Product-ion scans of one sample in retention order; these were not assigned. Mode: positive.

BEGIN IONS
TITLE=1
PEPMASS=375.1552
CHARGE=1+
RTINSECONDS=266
120.966 100
259.166 23
357.144 21
277.177 8
90.977 7
110.058 4
111.945 3
END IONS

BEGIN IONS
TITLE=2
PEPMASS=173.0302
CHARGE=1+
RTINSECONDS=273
150.014 100
122.019 58
132.004 16
99.003 12
130.039 9
148.977 8
149.941 6
72.081 5
130.966 5
86.097 3
125.961 3
131.930 2
107.951 2
END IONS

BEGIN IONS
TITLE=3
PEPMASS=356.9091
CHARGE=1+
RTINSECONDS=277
90.977 100
220.935 55
288.921 17
80.948 3
130.050 3
158.964 2
264.930 2
89.060 2
215.749 2
END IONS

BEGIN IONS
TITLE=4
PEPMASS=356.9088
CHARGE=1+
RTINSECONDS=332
90.977 100
220.935 52
288.922 20
84.081 8
158.965 2
END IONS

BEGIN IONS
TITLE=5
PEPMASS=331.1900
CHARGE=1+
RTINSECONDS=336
331.188 100
149.060 83
275.127 60
247.133 28
257.117 18
95.086 6
276.130 6
90.976 5
135.117 5
229.120 4
109.907 4
262.092 4
END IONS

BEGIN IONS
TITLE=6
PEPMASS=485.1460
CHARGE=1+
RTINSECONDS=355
485.147 100
184.074 14
104.107 14
140.068 4
258.062 3
293.167 3
381.948 3
370.847 3
205.936 3
474.938 3
108.101 3
END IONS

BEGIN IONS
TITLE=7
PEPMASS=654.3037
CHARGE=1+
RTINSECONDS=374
104.107 100
459.248 31
518.318 25
363.240 5
142.991 5
277.328 5
194.795 5
143.868 5
END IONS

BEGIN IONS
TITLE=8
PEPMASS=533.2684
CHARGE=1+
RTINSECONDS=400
104.992 100
465.283 18
367.222 17
104.107 14
116.992 12
135.003 7
325.211 6
339.227 6
473.263 4
397.234 3
466.286 3
86.096 3
146.982 3
368.225 2
62.982 2
474.268 2
END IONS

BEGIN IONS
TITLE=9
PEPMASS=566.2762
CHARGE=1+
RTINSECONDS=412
477.229 100
520.267 40
172.952 35
104.107 17
210.968 15
197.984 13
166.962 12
373.391 8
323.332 7
90.976 7
317.046 7
174.211 7
66.009 6
50.008 6
END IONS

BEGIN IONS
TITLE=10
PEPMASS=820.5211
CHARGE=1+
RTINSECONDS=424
184.073 100
86.096 39
162.956 20
146.982 6
125.000 3
761.455 3
104.106 2
END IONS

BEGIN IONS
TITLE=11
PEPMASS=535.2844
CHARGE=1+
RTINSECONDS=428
104.992 100
467.298 17
369.238 12
116.992 12
135.003 7
327.226 5
341.241 4
END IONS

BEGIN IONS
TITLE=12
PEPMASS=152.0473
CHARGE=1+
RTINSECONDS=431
152.047 100
88.004 72
97.010 59
59.073 25
115.964 18
58.066 16
89.002 13
111.020 12
100.014 12
88.023 11
87.004 11
128.019 10
133.975 9
98.007 9
138.980 8
113.964 6
100.024 5
105.003 4
106.015 4
78.999 4
129.020 2
96.009 2
END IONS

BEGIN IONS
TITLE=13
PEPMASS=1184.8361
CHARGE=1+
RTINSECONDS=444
184.073 100
146.982 28
86.096 24
185.077 3
END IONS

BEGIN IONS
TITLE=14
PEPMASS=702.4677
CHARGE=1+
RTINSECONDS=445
184.073 100
86.097 16
519.402 10
146.982 9
185.076 5
125.000 3
643.394 3
89.060 3
60.081 2
END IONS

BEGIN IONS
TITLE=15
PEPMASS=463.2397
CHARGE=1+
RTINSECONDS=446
343.194 100
361.205 12
344.198 11
287.810 3
80.046 3
194.961 3
177.833 3
71.958 3
END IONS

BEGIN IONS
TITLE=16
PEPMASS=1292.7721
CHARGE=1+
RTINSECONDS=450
146.982 100
86.096 64
621.484 24
184.073 15
804.553 8
727.276 5
81.070 4
489.240 4
435.800 4
612.889 4
521.901 4
364.955 4
539.279 4
95.086 4
60.008 3
END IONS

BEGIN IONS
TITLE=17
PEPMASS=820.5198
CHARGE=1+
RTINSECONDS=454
184.073 100
86.097 30
162.956 12
146.982 11
125.000 5
761.447 3
185.077 3
END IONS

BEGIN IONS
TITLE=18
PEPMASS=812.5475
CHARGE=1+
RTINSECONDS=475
184.073 100
86.096 20
146.982 18
185.077 7
125.000 5
186.078 4
60.081 3
753.480 2
95.086 2
81.070 2
END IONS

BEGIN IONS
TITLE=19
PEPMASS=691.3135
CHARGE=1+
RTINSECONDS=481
691.314 100
184.073 77
185.077 11
181.026 9
86.096 4
581.639 3
469.103 2
186.078 2
287.037 2
486.301 2
94.102 2
91.924 2
96.918 2
END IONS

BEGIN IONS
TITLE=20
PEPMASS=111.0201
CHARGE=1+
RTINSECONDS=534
88.004 100
97.010 83
87.004 18
89.002 17
98.007 14
106.015 6
END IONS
